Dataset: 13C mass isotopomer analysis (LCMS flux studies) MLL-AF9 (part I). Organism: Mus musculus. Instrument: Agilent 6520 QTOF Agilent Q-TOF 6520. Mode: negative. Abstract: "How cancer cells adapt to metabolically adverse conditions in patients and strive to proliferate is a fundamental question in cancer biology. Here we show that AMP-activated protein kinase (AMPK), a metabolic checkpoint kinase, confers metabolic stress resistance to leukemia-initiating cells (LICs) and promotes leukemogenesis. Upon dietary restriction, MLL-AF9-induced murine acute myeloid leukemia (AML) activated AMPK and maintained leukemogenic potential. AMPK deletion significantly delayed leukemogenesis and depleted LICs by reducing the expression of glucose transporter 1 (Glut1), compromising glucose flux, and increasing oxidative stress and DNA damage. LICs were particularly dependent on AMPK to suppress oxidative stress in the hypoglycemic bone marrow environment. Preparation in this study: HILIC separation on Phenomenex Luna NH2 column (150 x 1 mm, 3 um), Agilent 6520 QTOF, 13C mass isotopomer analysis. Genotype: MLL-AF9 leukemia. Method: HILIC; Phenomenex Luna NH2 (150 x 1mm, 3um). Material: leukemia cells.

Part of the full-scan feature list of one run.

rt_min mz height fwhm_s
12.76 154.011 1.1e4 9
12.76 88.040 9.3e3 8
12.76 309.030 8.1e3 7
12.81 301.064 4.2e4 7
12.81 323.046 9.3e3 7
12.90 146.045 9.8e5 12
12.90 315.080 1.1e5 10
12.90 168.027 4.4e4 13
12.90 337.061 3.4e4 10
12.91 128.034 1.3e5 12
12.91 359.043 1.7e4 11
12.91 102.056 1.1e4 11
12.93 204.003 4.2e4 14
12.98 225.985 1.2e4 16
13.10 574.495 6.6e3 47
13.11 441.131 2.0e4 72
13.13 443.129 9.6e3 73
13.18 325.030 7.2e3 71
13.23 720.059 8.1e3 9
13.23 662.100 6.9e3 10
13.25 540.052 3.5e4 8
13.25 805.984 1.0e4 4
13.28 487.098 7.5e3 9
13.30 523.075 2.8e4 9
13.30 545.057 8.6e3 9
13.30 428.025 6.5e3 9
13.31 442.133 7.3e3 71
13.48 519.108 9.7e3 69
13.50 903.463 8.8e3 22
13.55 247.040 9.5e3 73
13.71 154.946 6.6e3 81
13.85 258.920 1.0e4 100
13.85 208.933 1.0e4 69
13.86 232.923 1.4e4 68
13.90 616.233 7.7e3 85
14.00 445.052 4.8e4 7
14.01 289.114 5.0e4 7
14.01 249.049 1.2e4 15
14.03 311.185 4.7e4 9
14.03 409.235 9.5e3 11
14.03 271.103 6.6e3 10
14.05 258.037 7.0e3 6
14.08 242.078 9.3e3 23
14.10 218.034 1.7e4 13
14.11 168.041 6.3e4 14
14.11 395.255 1.9e4 9
14.11 220.031 6.4e3 12
14.18 423.285 6.6e3 11
14.23 824.380 1.2e5 7
14.23 984.465 1.8e4 7
14.25 854.390 1.5e4 7
14.26 309.168 7.0e3 8
14.28 311.184 9.5e3 7
14.30 306.075 1.4e6 15
14.30 635.142 2.6e4 11
14.30 311.092 2.0e4 18
14.30 128.034 1.1e4 17
14.30 228.098 9.0e3 17
14.30 254.077 8.6e3 14
14.30 640.143 6.8e3 8
14.30 796.226 6.8e3 9
14.30 325.167 6.6e3 7
14.31 328.057 6.3e4 17
14.31 272.088 6.0e4 15
14.31 143.045 1.6e4 15
14.31 288.065 8.3e3 17
14.31 660.132 6.7e3 7
14.33 353.047 4.4e4 8
14.33 260.086 6.5e3 13
14.38 615.262 7.5e3 7
14.41 454.109 2.6e4 12
14.41 274.088 7.0e3 13
14.45 140.010 1.1e4 12
14.46 318.075 2.3e4 16
14.46 259.128 7.4e3 5
14.48 243.156 7.2e3 8
14.50 245.113 2.2e4 9
14.50 229.134 1.3e4 7
14.51 293.113 9.6e3 8
14.55 251.059 7.8e3 7
14.58 231.096 1.5e4 8
14.58 217.085 7.2e3 4
14.61 203.069 9.7e3 4
14.66 188.055 4.4e4 7
14.66 231.062 1.9e4 6
14.66 261.073 1.2e4 9
14.66 233.077 8.7e3 6
14.66 329.032 8.4e3 8
14.68 218.065 6.8e4 7
14.68 261.071 1.3e4 9
14.70 187.095 1.4e4 9
14.71 174.039 1.7e5 6
14.71 130.049 3.9e4 6
14.71 161.044 2.1e4 7
14.71 452.166 6.3e3 7
14.73 204.048 7.9e3 5
14.75 145.050 6.5e3 7
14.76 147.028 1.4e5 5
14.76 129.018 4.6e4 6
14.76 251.002 9.5e3 4
14.76 112.039 6.3e3 7
14.80 241.143 6.4e3 10
14.81 760.512 6.7e3 100
14.85 117.018 4.0e4 9
14.90 174.969 7.4e3 11
14.91 133.013 5.1e5 13
14.91 115.003 1.5e5 13
14.91 275.021 1.3e5 9
14.91 308.991 5.4e4 9
14.91 71.014 3.0e4 13
14.91 274.024 2.8e4 9
14.91 386.967 1.2e4 9
14.96 613.138 3.5e4 8
15.00 572.078 7.1e3 9
15.01 236.987 2.4e4 20
15.05 129.018 3.5e4 9
15.06 85.029 1.1e4 8
15.06 132.029 7.4e3 7
15.08 314.964 6.6e3 15
15.10 378.096 9.8e3 8
15.10 300.048 6.4e3 7
15.11 628.055 4.1e4 7
15.13 606.074 6.0e5 8
15.13 610.086 3.3e4 8
15.13 612.094 1.1e4 7
15.13 302.533 9.4e3 8
15.13 563.067 8.4e3 8
15.15 784.150 9.0e3 8
15.18 171.065 2.6e4 5
15.18 535.035 1.1e4 7
15.20 127.075 1.3e4 7
15.20 587.028 1.1e4 9
15.20 589.035 7.9e3 8
15.21 565.047 2.0e5 8
15.21 567.053 1.1e5 8
15.21 569.059 3.6e4 8
15.23 326.977 9.1e3 9
15.25 174.936 3.6e4 4
15.26 171.005 3.3e4 8
15.28 252.912 1.2e4 11
15.28 664.115 6.7e3 9
15.31 229.009 4.0e4 7
15.31 425.079 1.7e4 8
15.31 382.098 1.1e4 10
15.31 300.047 8.2e3 7
15.31 96.967 6.9e3 18
15.33 289.031 1.9e4 9
15.33 287.952 7.8e3 7
15.35 288.948 3.3e4 6
15.35 198.953 9.4e3 6
15.38 259.021 4.6e4 11
15.38 261.029 2.6e4 8
15.38 275.089 6.3e3 7
15.43 322.044 7.4e4 7
15.43 373.099 4.3e4 7
15.45 165.018 1.3e4 7
15.46 121.029 1.9e4 7
15.48 380.986 1.0e4 9
15.50 323.028 2.5e5 8
15.50 401.005 2.2e4 8
15.50 647.065 1.4e4 6
15.50 326.037 1.1e4 8
15.50 327.040 8.7e3 8
15.50 478.981 8.6e3 9
15.50 382.990 8.3e3 8
15.53 670.091 3.2e4 6
15.53 211.000 6.6e3 11
15.55 112.936 8.6e3 8
15.56 346.055 5.6e5 9
15.56 693.117 5.1e4 7
15.56 404.013 2.6e4 10
15.56 424.032 2.2e4 9
15.56 715.100 9.4e3 8
15.56 350.068 9.4e3 10
15.56 502.009 8.3e3 8
15.58 349.064 1.0e4 10
15.61 805.985 6.6e3 5
15.63 236.022 2.4e4 8
15.63 266.033 1.2e4 9
15.68 208.933 9.3e3 23
15.70 441.131 7.4e3 23
15.71 250.038 3.9e4 9
15.73 129.018 8.5e3 10
15.75 232.923 1.3e4 23
15.75 588.073 9.0e3 8
15.78 154.946 9.9e3 58
15.80 258.920 1.4e4 27
15.80 604.068 1.2e4 8
15.80 606.074 7.0e3 8
15.86 611.144 2.0e5 8
15.86 633.125 2.2e4 9
15.86 305.068 1.5e4 9
15.86 616.161 1.2e4 9
15.98 263.004 6.6e3 27
16.01 294.880 8.9e3 17
16.03 312.891 1.6e4 19
16.05 234.913 3.1e4 24
16.05 216.927 1.7e4 18
16.05 176.936 1.6e4 15
16.05 356.841 7.3e3 13
16.06 174.946 5.3e4 23
16.06 314.884 2.6e4 14
16.06 236.903 2.4e4 14
16.06 374.846 1.4e4 14
16.08 296.869 1.7e4 14
16.08 252.923 1.5e4 23
16.08 194.943 1.3e4 15
16.08 194.905 1.1e4 14
16.08 136.892 9.2e3 13
16.08 334.878 7.6e3 12
16.10 134.894 2.4e4 12
16.10 254.913 1.7e4 14
16.10 434.815 9.0e3 13
16.10 198.918 8.0e3 18
16.11 558.063 8.4e3 33
16.28 379.048 3.6e4 9
16.30 247.055 2.2e4 9
16.30 229.045 1.2e4 8
16.30 261.071 1.1e4 10
16.31 771.283 1.1e4 9
16.36 303.083 1.6e4 8
16.38 271.056 2.6e4 8
16.40 362.049 1.0e5 9
16.40 289.066 4.4e4 7
16.50 208.934 7.6e3 20
16.55 126.056 1.0e4 10
16.56 204.033 2.1e4 10
16.56 248.024 1.5e4 9
16.56 205.036 1.4e4 7
16.60 347.039 5.5e4 8
16.61 372.970 2.2e4 16
16.63 296.998 1.7e4 14
16.65 191.019 3.8e5 11
16.65 111.008 3.3e4 11
16.65 129.019 1.4e4 11
16.65 173.006 8.3e3 15
16.65 112.012 6.8e3 11
16.65 147.029 6.4e3 11
16.66 293.996 2.3e4 12
16.66 411.077 8.6e3 14
16.68 294.993 9.2e4 13
16.76 175.031 1.2e4 5
16.80 451.305 9.7e3 10
16.85 579.026 2.6e4 8
16.90 479.300 1.3e4 11
16.93 742.068 1.2e4 9
16.95 437.290 7.0e3 17
16.98 232.924 1.8e4 22
17.03 258.920 1.8e4 45
17.06 196.975 7.1e3 9
17.11 191.019 8.5e3 30
17.28 402.009 3.5e4 9
17.31 168.990 7.1e3 8
17.45 465.284 1.1e4 11
17.46 424.976 6.6e3 9
17.48 402.994 1.1e5 10
17.55 426.021 4.6e5 9
17.55 448.002 2.2e4 9
17.55 503.997 1.8e4 8
17.55 853.051 1.0e4 7
17.55 483.979 8.0e3 11
17.55 346.055 7.8e3 9
17.56 463.976 1.9e4 10
17.56 430.034 1.0e4 9
18.16 500.021 9.1e3 10
18.18 462.065 3.2e4 10
18.18 230.529 6.6e3 9
18.23 338.988 1.5e4 10
18.31 442.015 1.7e4 10
18.45 247.040 6.8e3 199
18.60 744.084 7.2e3 9
18.76 481.975 8.7e3 9
18.95 482.960 3.1e4 11
18.95 520.916 1.2e4 11
19.01 505.987 1.5e5 11
19.01 426.021 2.3e4 12
19.03 543.943 5.1e4 12
19.03 527.967 1.1e4 12
19.03 581.899 1.1e4 12
19.46 805.987 1.2e4 4
20.50 805.983 8.0e3 4
20.76 805.985 1.1e4 4
22.58 332.915 6.8e3 286
22.60 805.986 1.2e4 4
22.70 257.924 1.3e4 352
22.76 208.934 1.1e4 444
22.80 259.920 9.6e3 361
22.95 276.931 6.3e3 346
23.10 258.920 4.9e4 363
23.11 312.907 1.4e4 343
23.15 330.918 1.2e4 378
23.40 260.919 7.1e3 324
23.56 314.905 6.7e3 333
24.05 336.897 1.5e4 316
26.18 286.911 6.4e3 354
26.30 232.924 3.0e4 349
26.31 174.955 6.7e3 65
26.35 136.936 1.4e4 322
26.35 173.957 7.4e3 316
26.36 292.890 9.7e3 43
26.38 154.947 4.7e4 315
26.40 172.957 6.6e4 368
26.60 293.174 7.0e3 7
26.75 235.180 3.7e4 9
26.75 271.154 1.6e4 6
26.85 289.056 1.7e4 17
26.86 211.078 8.1e4 12
26.86 271.100 5.2e4 10
26.86 93.034 4.2e4 11
26.86 59.014 3.1e4 11
26.86 325.033 1.8e4 14
26.86 227.200 7.9e3 8
26.88 265.147 6.5e3 7
26.91 345.065 8.8e3 7
26.91 297.151 7.3e3 7
26.93 399.051 2.6e4 11
26.98 311.166 1.2e4 8
27.03 255.231 2.4e4 10
27.05 325.182 1.0e4 8
27.08 285.097 1.7e5 9
27.08 345.116 3.7e4 9
27.08 321.073 2.2e4 19
27.10 459.018 1.2e4 12
27.10 461.023 7.6e3 11
27.11 473.070 1.2e4 11
27.13 339.198 8.6e3 8
27.21 283.263 9.9e3 13
27.23 519.109 3.0e5 17
27.26 383.066 2.2e4 10
27.35 533.037 1.3e4 15
27.36 395.092 1.5e4 11
27.38 359.116 5.2e4 11
27.38 223.027 7.7e3 10
27.41 760.513 1.4e5 20
27.41 834.528 3.3e4 20
27.45 579.075 7.4e4 14
27.45 543.099 2.7e4 15
27.46 441.131 1.7e6 17
27.46 405.155 7.4e5 11
27.46 465.174 2.9e5 11
27.46 599.230 3.7e4 8
27.46 311.113 7.4e3 10
27.46 597.111 7.3e3 15
27.48 593.127 6.0e4 14
27.48 539.139 1.4e4 12
27.61 810.528 1.4e5 21
27.61 479.101 7.2e3 14
27.63 653.094 4.5e4 17
27.63 455.059 1.0e4 9
27.70 836.542 1.7e4 28
27.71 469.111 9.0e3 13
27.71 433.136 8.4e3 12
27.76 786.529 3.6e5 30
27.76 667.146 1.7e4 15
27.80 789.537 9.5e3 29
27.85 515.150 1.5e5 14
27.85 479.173 4.1e4 15
27.91 713.185 1.4e5 16
27.91 888.573 1.1e4 44
27.93 659.197 2.5e4 15
27.93 465.129 1.8e4 43
27.98 887.564 2.1e4 43
28.00 728.114 6.2e3 24
28.05 727.113 1.1e4 24
28.05 729.112 8.0e3 24
28.08 737.177 6.4e3 29
28.10 775.151 5.9e4 28
28.13 577.125 2.4e4 23
28.13 576.118 1.4e4 30
28.15 773.152 8.7e4 29
28.18 575.116 3.1e4 27
28.20 746.525 7.7e3 38
28.25 788.205 9.4e3 21
28.28 775.545 6.8e3 76
28.30 787.204 1.6e4 21
28.30 789.202 1.0e4 22
28.30 553.191 8.2e3 21
28.31 589.169 3.7e4 20
28.33 714.507 2.2e4 76
28.35 812.544 2.5e4 38
28.46 635.208 5.9e5 21
28.48 599.231 8.7e4 19
28.48 715.510 9.8e3 75
28.53 391.288 1.4e4 60
28.55 849.171 1.1e4 31
28.60 847.171 1.3e4 34
28.60 740.522 1.2e4 107
28.66 367.243 3.7e4 53
28.66 913.581 1.8e4 27
28.81 663.189 8.8e3 27
28.81 719.217 6.3e3 26
28.83 695.175 1.3e5 28
28.83 805.986 8.8e3 4
28.88 837.550 2.3e4 44
28.88 909.261 1.3e4 33
28.93 907.262 1.8e4 30
28.95 443.238 1.0e4 44
28.95 910.261 7.4e3 30
29.01 709.227 1.8e4 30
29.03 838.556 1.5e4 57
